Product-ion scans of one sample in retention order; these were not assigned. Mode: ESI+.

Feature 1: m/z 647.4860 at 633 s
99.080 9
195.105 13
227.194 11
229.257 13
236.165 9
242.286 11
248.236 9
277.221 9
285.241 10
308.224 9
313.247 12
314.263 13
335.214 13
353.262 9
391.257 12
483.309 9
487.400 9
490.899 10
507.364 19
521.388 9
547.377 10
581.001 9
609.476 9
629.471 9
644.532 21
645.543 10
645.653 12
647.487 100

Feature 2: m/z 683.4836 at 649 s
89.056 9
90.975 9
132.095 9
163.146 12
205.115 9
241.134 13
281.183 10
282.280 10
299.100 9
304.227 10
311.338 9
313.274 9
339.287 10
369.339 10
398.376 9
405.290 11
469.444 10
493.820 11
607.387 9
608.402 9
615.263 11
615.495 100
615.574 13
615.653 9
616.498 37
617.510 57
618.511 17
680.556 9

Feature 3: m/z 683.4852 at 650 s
90.971 11
95.083 14
117.093 15
133.084 11
177.119 14
183.208 14
199.177 13
207.118 14
284.268 11
292.298 14
293.308 12
300.298 11
302.209 14
325.225 13
391.408 12
439.197 17
487.282 12
496.279 11
515.337 11
609.390 10
615.491 100
616.500 28
617.509 55
618.512 25
621.596 12
665.456 13
680.603 13
681.495 12

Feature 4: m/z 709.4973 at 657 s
69.987 12
97.102 11
101.079 12
123.079 12
144.135 11
164.004 14
184.069 11
185.071 14
186.081 12
291.211 13
296.263 10
301.293 11
340.301 11
341.296 9
549.488 10
551.313 9
552.317 11
572.450 11
583.475 14
603.040 11
632.006 11
641.508 100
642.514 18
643.526 45
644.530 15
701.472 13
706.451 14
707.640 12

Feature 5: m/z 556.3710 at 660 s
121.063 85
124.084 42
130.085 35
196.125 46
274.145 45
284.285 37
294.256 36
298.313 47
311.293 67
377.162 37
413.204 39
416.330 34
416.362 77
429.328 50
443.220 54
452.403 29
456.964 30
458.387 100
460.391 23
483.345 38
499.362 49
538.540 32
541.541 50
548.988 29
553.409 50
554.573 97

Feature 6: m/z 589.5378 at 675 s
99.076 8
99.116 10
148.005 9
181.101 8
229.118 7
247.056 7
259.168 7
262.249 8
264.266 7
278.715 8
281.296 8
299.261 10
313.269 16
323.338 7
327.347 9
335.256 19
355.214 8
421.242 9
426.403 7
433.289 7
477.274 7
524.746 10
545.354 8
550.487 7
586.552 7
587.545 100
587.669 8
589.540 27

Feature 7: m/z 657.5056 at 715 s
81.066 11
97.098 11
109.098 12
124.104 9
131.083 10
182.958 10
199.141 10
204.870 9
249.126 12
282.251 9
289.041 11
312.304 11
317.206 10
319.220 26
335.261 12
339.282 9
343.312 11
372.359 11
375.254 16
376.255 10
407.851 10
474.319 11
501.933 10
556.357 9
585.688 10
601.521 9
601.608 11
657.509 100

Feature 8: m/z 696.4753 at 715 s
87.040 7
101.095 8
119.081 7
149.096 7
209.146 7
299.135 8
419.239 10
552.496 9
561.033 7
566.328 8
567.320 15
576.492 6
577.500 7
579.549 10
604.283 8
623.387 100
623.501 7
624.389 25
625.407 20
626.403 7
629.508 9
631.491 7
631.535 6
645.368 8
679.450 9
680.449 9
694.592 7
694.641 7

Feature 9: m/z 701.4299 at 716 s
87.041 5
101.059 4
115.071 5
144.090 4
184.071 51
185.072 7
228.143 7
277.217 5
280.227 5
335.224 6
353.284 5
398.360 4
456.200 4
552.747 5
576.496 16
577.493 5
577.523 5
623.387 14
624.383 12
625.386 6
631.515 7
632.485 5
645.367 100
645.442 4
646.370 36
647.373 14
648.360 4
699.555 4

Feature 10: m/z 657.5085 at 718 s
89.053 12
117.095 11
123.114 11
133.082 11
139.109 13
163.101 11
191.174 12
228.969 13
265.285 17
319.224 21
319.270 13
336.259 11
340.288 14
341.306 12
359.201 11
373.246 11
375.257 22
384.077 11
387.188 15
494.408 14
568.502 13
576.492 14
586.294 11
593.236 11
601.540 18
619.518 11
626.970 11
657.508 100

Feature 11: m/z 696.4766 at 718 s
87.041 18
123.123 15
127.103 14
149.094 13
203.126 16
229.143 13
247.163 17
342.293 16
363.225 15
400.140 15
420.249 14
455.199 17
457.219 17
475.278 14
478.471 13
511.261 48
512.273 25
513.257 18
553.514 13
567.328 64
568.327 46
575.508 13
606.592 16
623.389 100
624.320 13
624.393 50
631.519 16
692.500 16

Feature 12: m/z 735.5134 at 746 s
60.959 12
109.072 16
120.964 16
131.067 12
163.151 14
164.006 19
166.089 15
167.978 15
184.073 15
189.109 12
191.028 14
201.123 14
206.001 14
226.960 13
397.388 13
459.235 23
493.444 12
576.510 36
577.505 21
597.483 33
637.511 12
667.525 100
667.611 15
668.527 17
668.636 13
669.531 27
695.466 23
731.587 13

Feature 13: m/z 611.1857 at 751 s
149.043 11
151.110 12
167.054 18
218.911 13
221.082 19
221.129 11
239.095 31
240.110 16
249.732 12
254.286 12
264.270 24
281.047 15
283.049 18
285.006 33
299.060 34
301.071 12
315.184 13
344.978 12
353.909 13
354.301 12
355.068 100
356.068 30
357.060 14
358.054 14
401.986 13
415.037 18
418.999 26
609.675 12

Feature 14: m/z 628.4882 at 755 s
117.091 7
131.032 8
151.147 10
221.250 7
245.222 7
249.189 7
262.140 9
265.184 7
267.266 11
301.149 6
313.035 8
313.268 13
330.990 7
337.272 7
355.286 8
418.364 8
436.653 6
453.825 6
467.361 6
511.450 7
560.502 100
560.872 6
561.503 65
561.559 9
562.502 7
564.768 7
585.533 7
625.318 9

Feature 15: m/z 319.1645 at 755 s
133.104 16
133.931 11
158.073 11
160.111 11
182.069 5
184.977 8
206.098 9
211.111 7
212.102 28
213.112 22
214.117 12
216.143 9
220.195 13
236.106 12
237.109 12
238.117 21
239.125 18
244.119 14
261.112 12
262.102 7
272.075 10
276.120 8
278.144 11
287.114 9
319.165 100

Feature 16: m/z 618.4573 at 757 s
80.943 14
82.942 11
89.043 11
95.079 9
133.104 11
203.127 13
262.288 10
281.236 8
289.166 8
309.275 8
313.281 12
325.318 8
388.052 12
439.274 9
475.804 7
488.928 9
502.498 9
524.324 7
560.448 12
560.499 100
560.585 8
561.505 40
562.507 11
562.554 8
573.360 8
578.512 8
615.584 20
616.573 11

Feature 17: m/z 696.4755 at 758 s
87.047 9
115.073 7
130.155 6
131.071 8
157.119 6
158.956 7
191.006 6
298.001 6
311.293 18
352.257 5
391.443 7
414.101 7
493.007 8
540.533 7
553.720 5
560.500 100
560.594 5
560.631 6
561.504 28
561.588 7
562.506 10
563.519 7
588.543 5
608.472 6
629.560 5
639.492 7
692.605 5
693.461 5

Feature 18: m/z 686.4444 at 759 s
87.915 13
111.080 9
129.091 11
141.160 12
151.122 9
163.001 9
189.087 9
203.126 9
221.083 11
229.133 12
241.185 8
242.285 12
249.125 9
251.181 10
311.291 11
319.208 10
415.213 17
524.377 8
552.376 11
560.498 100
561.502 30
562.503 10
584.521 12
591.598 10
600.596 10
619.546 11
679.915 8
684.601 15

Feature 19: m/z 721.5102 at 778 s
87.044 3
95.083 3
151.116 3
187.055 3
229.141 3
239.238 5
265.255 4
282.277 3
313.275 3
415.200 3
495.268 6
542.495 3
547.286 3
551.332 11
552.324 4
577.521 27
578.525 10
579.530 4
605.552 4
607.395 10
608.392 5
626.927 3
663.452 11
664.462 4
666.482 3
685.438 100
686.440 11
721.509 5

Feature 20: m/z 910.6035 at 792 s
124.085 37
149.137 5
162.078 20
177.159 6
196.042 5
218.914 7
230.137 6
231.221 5
247.165 100
248.172 17
249.159 6
262.085 5
283.017 8
286.138 5
313.274 10
339.296 7
405.182 5
575.505 6
577.520 70
578.523 45
578.668 5
579.528 10
609.473 6
740.515 5
762.517 8
763.509 10
850.680 6
910.608 15

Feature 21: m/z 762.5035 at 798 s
91.048 10
140.962 11
144.061 13
164.003 11
167.036 11
173.021 11
184.070 100
184.102 14
185.081 11
226.947 11
285.184 11
296.883 13
364.449 14
417.689 14
429.249 10
438.794 12
474.825 12
480.249 16
537.229 10
552.677 11
575.505 34
602.514 10
618.615 10
619.451 13
620.565 27
695.703 10
721.478 11
762.496 20

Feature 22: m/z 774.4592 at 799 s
184.071 100
184.124 15
185.073 24
186.071 12
226.945 18
239.248 16
243.017 13
271.979 12
273.987 12
283.173 14
306.899 15
308.880 13
312.342 12
337.265 13
339.297 19
341.183 23
371.247 13
432.980 13
475.172 22
510.202 16
521.247 18
523.441 12
536.224 14
577.514 21
633.581 18
661.603 13
731.352 14
772.532 22

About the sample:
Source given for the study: Homo sapiens
MS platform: maXis
Preparation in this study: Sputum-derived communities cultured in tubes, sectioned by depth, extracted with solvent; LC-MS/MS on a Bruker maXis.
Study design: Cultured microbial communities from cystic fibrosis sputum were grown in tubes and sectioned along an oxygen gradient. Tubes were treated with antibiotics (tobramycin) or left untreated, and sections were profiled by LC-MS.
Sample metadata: material: sputum culture section; treatment: untreated
Data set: 3D WinCF Tubes
Keywords: cystic fibrosis
